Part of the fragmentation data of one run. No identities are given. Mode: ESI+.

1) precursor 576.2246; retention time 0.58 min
350.1320 (100), 351.1349 (15), 288.1317 (15), 231.0741 (8), 249.0847 (5), 332.1210 (3), 230.0787 (2)

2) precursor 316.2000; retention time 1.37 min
87.0443 (100), 149.0600 (47), 175.0968 (24), 105.0337 (9), 150.0635 (7), 131.0705 (6), 263.1493 (5), 70.0656 (5), 89.0599 (4), 88.0477 (4), 165.0549 (3), 86.0967 (3), 72.0811 (3), 114.0667 (3), 157.0863 (3), 116.0708 (3), 73.0287 (2), 176.1009 (2), 155.0706 (2)

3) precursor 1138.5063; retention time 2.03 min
556.2748 (100), 557.2773 (23), 459.2213 (17), 362.1681 (6), 249.1125 (4), 235.1052 (4), 460.2259 (4), 138.0530 (3), 316.1631 (3), 213.1239 (3), 344.1579 (2), 70.0655 (2)

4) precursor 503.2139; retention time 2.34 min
229.0973 (100), 184.0758 (41), 230.1006 (14), 183.0916 (12), 130.0652 (8), 185.0794 (5), 188.0707 (5), 283.1435 (4), 159.0917 (3), 328.1653 (2), 72.0811 (2), 257.0920 (2)

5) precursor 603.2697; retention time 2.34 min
415.1641 (100), 245.0696 (94), 263.0800 (49), 416.1672 (18), 227.0589 (17), 246.0732 (8), 184.0758 (7), 85.0650 (5), 264.0835 (4), 70.0655 (3), 268.0852 (3), 86.0966 (2), 89.0597 (2), 181.0494 (2), 229.0972 (2)

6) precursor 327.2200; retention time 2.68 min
291.1952 (100), 183.1019 (93), 123.0804 (73), 89.0598 (69), 99.0442 (66), 125.0962 (66), 95.0856 (62), 221.1172 (59), 107.0857 (56), 93.0700 (53), 163.0754 (53), 71.0495 (52), 109.0649 (51), 83.0494 (47), 85.0286 (45), 81.0701 (45), 149.0961 (42), 109.1014 (42), 163.1116 (39), 59.0496 (37), 149.0598 (36), 121.1014 (36), 273.1845 (36), 165.0912 (36), 95.0494 (35), 105.0700 (35), 85.0649 (35), 127.0755 (34)

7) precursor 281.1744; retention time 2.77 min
127.1118 (100), 155.1067 (65), 281.1723 (53), 177.0911 (46), 245.1536 (40), 71.0495 (37), 195.1016 (33), 263.1646 (30), 159.0806 (21), 135.0803 (18), 151.1117 (15), 81.0700 (15), 149.0964 (14), 123.0805 (13), 147.0443 (12), 69.0338 (11), 131.0856 (11), 133.1010 (11), 109.0649 (11), 183.1017 (11), 95.0855 (11), 99.0440 (11), 107.0855 (10), 221.1538 (10), 128.1151 (10), 165.0913 (10), 121.1010 (10), 99.0804 (10)

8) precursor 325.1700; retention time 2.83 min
88.0395 (100), 156.0115 (94), 193.1225 (86), 147.1169 (82), 262.1436 (77), 289.1794 (76), 279.2070 (73), 81.0701 (72), 95.0856 (68), 99.0442 (63), 109.1012 (62), 107.0856 (62), 83.0494 (57), 109.0649 (56), 87.0554 (56), 133.1012 (54), 123.0805 (54), 307.1901 (53), 151.0758 (51), 119.0854 (51), 93.0699 (50), 139.0754 (49), 163.1118 (48), 137.0963 (47), 97.0648 (45), 149.0962 (43), 95.0492 (42), 145.1014 (40)

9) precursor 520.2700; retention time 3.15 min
95.0856 (100), 125.0962 (98), 109.1013 (92), 81.0701 (89), 107.0858 (87), 70.0654 (83), 121.1015 (81), 93.0701 (70), 133.1012 (67), 71.0494 (67), 123.0805 (65), 119.0857 (62), 520.2765 (61), 227.1287 (59), 147.1169 (58), 99.0442 (58), 83.0491 (56), 145.1015 (56), 97.0650 (54), 85.0650 (52), 105.0699 (51), 127.1119 (50), 95.0491 (49), 159.1171 (49), 111.0805 (48), 83.0857 (46), 135.1170 (46), 67.0547 (45)

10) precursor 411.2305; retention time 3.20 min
411.2352 (100), 85.0286 (40), 99.0442 (36), 81.0702 (36), 85.0650 (35), 167.1068 (33), 95.0857 (31), 107.0857 (30), 109.1012 (29), 125.0961 (29), 121.1013 (26), 93.0700 (26), 149.0599 (22), 123.0805 (21), 109.0648 (21), 127.1118 (21), 67.0546 (19), 133.1012 (19), 71.0494 (18), 131.0857 (18), 163.0753 (18), 149.0962 (18), 79.0544 (17), 119.0856 (16), 97.1013 (16), 147.1171 (15), 97.0649 (15), 69.0703 (15)

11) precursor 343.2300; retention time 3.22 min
85.0285 (100), 209.1354 (87), 95.0856 (81), 81.0701 (80), 93.0700 (75), 97.0649 (72), 291.1950 (71), 163.0755 (70), 107.0857 (61), 131.0856 (59), 69.0702 (57), 67.0546 (57), 119.0856 (55), 79.0544 (55), 91.0543 (52), 105.0336 (49), 105.0700 (47), 169.1012 (47), 109.1013 (44), 145.1013 (43), 143.0856 (42), 117.0700 (42), 129.0699 (42), 325.2167 (41), 125.0962 (40), 133.1012 (39), 121.1012 (39), 240.1962 (38)

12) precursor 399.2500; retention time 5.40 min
199.0733 (100), 57.0704 (67), 184.0736 (58), 101.0962 (39), 264.2685 (34), 299.1619 (34), 83.0857 (30), 55.0548 (27), 73.0288 (13), 184.8898 (12), 98.9842 (12), 129.0550 (11), 71.0858 (10), 80.9482 (10), 115.9640 (9), 147.0646 (8), 117.9597 (8), 124.9999 (8), 90.9771 (8), 95.0859 (7), 258.1130 (7), 197.1234 (7), 59.0496 (7), 97.1016 (7), 211.0950 (6), 64.9778 (6), 133.0862 (6), 85.1013 (6)

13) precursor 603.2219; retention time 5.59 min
291.1100 (100), 309.1201 (19), 292.1138 (16), 317.0899 (14), 335.0999 (5), 253.0973 (4), 295.1067 (4), 275.0786 (4), 332.1374 (2), 559.2355 (2), 299.1390 (2)

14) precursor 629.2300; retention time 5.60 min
331.1027 (100), 343.1024 (27), 299.1399 (22), 332.1047 (16), 283.1070 (9), 284.1117 (7), 344.1055 (4), 59.0497 (4), 87.0442 (3), 89.0599 (3), 300.1426 (3), 241.0967 (3), 91.0575 (3), 95.0855 (2), 285.1157 (2), 242.1002 (2), 299.1101 (2)

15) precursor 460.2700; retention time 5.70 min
119.0856 (100), 135.0805 (25), 347.1783 (21), 235.0514 (15), 120.0889 (11), 291.1129 (10), 403.2396 (5), 89.0599 (4), 348.1809 (4), 73.0290 (3), 407.9128 (3), 57.0704 (3), 113.8921 (3), 94.9081 (3)

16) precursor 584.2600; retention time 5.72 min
299.1385 (100), 286.1308 (24), 300.1419 (10), 227.1180 (6), 287.1345 (4), 271.1076 (3), 584.2635 (3), 271.1435 (3), 211.0865 (3), 269.1043 (3)

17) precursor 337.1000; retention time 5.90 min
337.1048 (100), 95.0857 (11), 71.0860 (9), 57.0704 (8), 83.0853 (6), 97.1010 (6), 81.0703 (6), 57.0340 (6), 182.8728 (5), 73.0286 (5), 78.9997 (5), 66.0457 (5), 69.0703 (5)

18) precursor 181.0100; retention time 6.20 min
116.9719 (100), 139.9879 (91), 140.9959 (19), 98.9613 (11), 164.0819 (7), 125.9723 (5), 140.0819 (4), 57.9353 (4), 148.9620 (4), 141.0659 (3), 139.0979 (3), 117.9797 (3), 114.9562 (3), 171.9780 (3)

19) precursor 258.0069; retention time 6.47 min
87.9771 (100), 104.0083 (71), 190.0201 (26), 147.0143 (16), 105.0038 (12), 90.9769 (11), 148.0095 (8), 107.0603 (6), 80.9481 (6)

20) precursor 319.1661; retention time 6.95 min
319.1665 (100), 82.9451 (28), 184.8890 (13), 80.9482 (9), 90.9765 (9), 64.9778 (3), 87.9774 (2), 51.9584 (2), 57.9276 (2)

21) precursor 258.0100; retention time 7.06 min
87.9771 (100), 104.0084 (79), 190.0200 (24), 147.0143 (18), 80.9481 (18), 105.0038 (13), 90.9768 (11), 148.0092 (5), 155.9647 (4), 120.9874 (3)

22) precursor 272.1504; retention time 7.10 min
272.1505 (100), 230.1405 (45), 231.1238 (24), 232.0695 (16), 162.9980 (9), 149.0711 (7), 135.0028 (6), 124.0868 (5), 148.0870 (5), 231.1437 (4), 232.1280 (4), 90.9767 (4), 64.9777 (2), 184.8891 (1), 230.0897 (1), 190.0975 (1), 87.9770 (1), 204.9861 (1)

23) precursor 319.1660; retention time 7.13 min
319.1666 (100), 82.9451 (15), 184.8888 (13), 80.9482 (7), 90.9769 (6), 64.9778 (2), 311.2371 (2), 84.9436 (1), 64.9152 (1), 76.0236 (1)

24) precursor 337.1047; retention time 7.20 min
337.1046 (100), 90.9767 (27), 158.9644 (17), 226.9521 (10), 64.9778 (3), 213.1140 (1), 172.0871 (1), 184.8885 (1), 153.8191 (1), 102.9798 (1)

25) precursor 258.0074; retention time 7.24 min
87.9772 (100), 104.0084 (74), 190.0201 (24), 80.9481 (16), 147.0144 (15), 105.0038 (11), 90.9766 (8), 148.0089 (6), 155.9644 (4)

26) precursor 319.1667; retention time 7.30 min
319.1666 (100), 82.9451 (16), 184.8890 (13), 80.9480 (7), 90.9768 (6), 252.8770 (2), 201.1464 (2), 87.9774 (2), 98.0450 (2), 183.8362 (1), 183.1967 (1), 59.0328 (1)

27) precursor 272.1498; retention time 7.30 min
272.1502 (100), 230.1402 (48), 231.1240 (22), 232.0701 (15), 135.0027 (9), 162.9978 (8), 231.1438 (7), 149.0713 (5), 148.0869 (4), 124.0869 (3), 90.9765 (2), 232.1279 (2), 184.8895 (1), 64.9778 (1), 87.9767 (1), 254.2472 (1), 104.0081 (1)

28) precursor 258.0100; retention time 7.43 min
87.9771 (100), 104.0083 (75), 190.0199 (25), 147.0142 (15), 105.0037 (14), 80.9481 (12), 90.9769 (10), 148.0092 (6), 155.9644 (5)

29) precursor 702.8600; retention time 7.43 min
226.9516 (100), 158.9642 (73), 90.9767 (48), 362.9267 (17), 59.0496 (5), 73.0287 (5), 162.9980 (4), 89.0596 (4), 315.9007 (3), 154.9436 (3), 203.8418 (3), 240.9302 (3), 57.0706 (3), 127.8736 (3)

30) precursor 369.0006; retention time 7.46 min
90.9767 (100), 158.9645 (36), 104.0083 (22), 147.0142 (21), 87.9773 (19), 233.0259 (12), 148.0092 (5), 107.9669 (4), 64.9780 (3), 105.0037 (3), 164.0024 (3), 80.9480 (2)

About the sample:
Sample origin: Homo sapiens
Instrument: Q Exactive
Run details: material: feces; extract: ethanol-water (9:1); method: C18 reverse phase, positive ESI, Q Exactive; time: day 14
MassIVE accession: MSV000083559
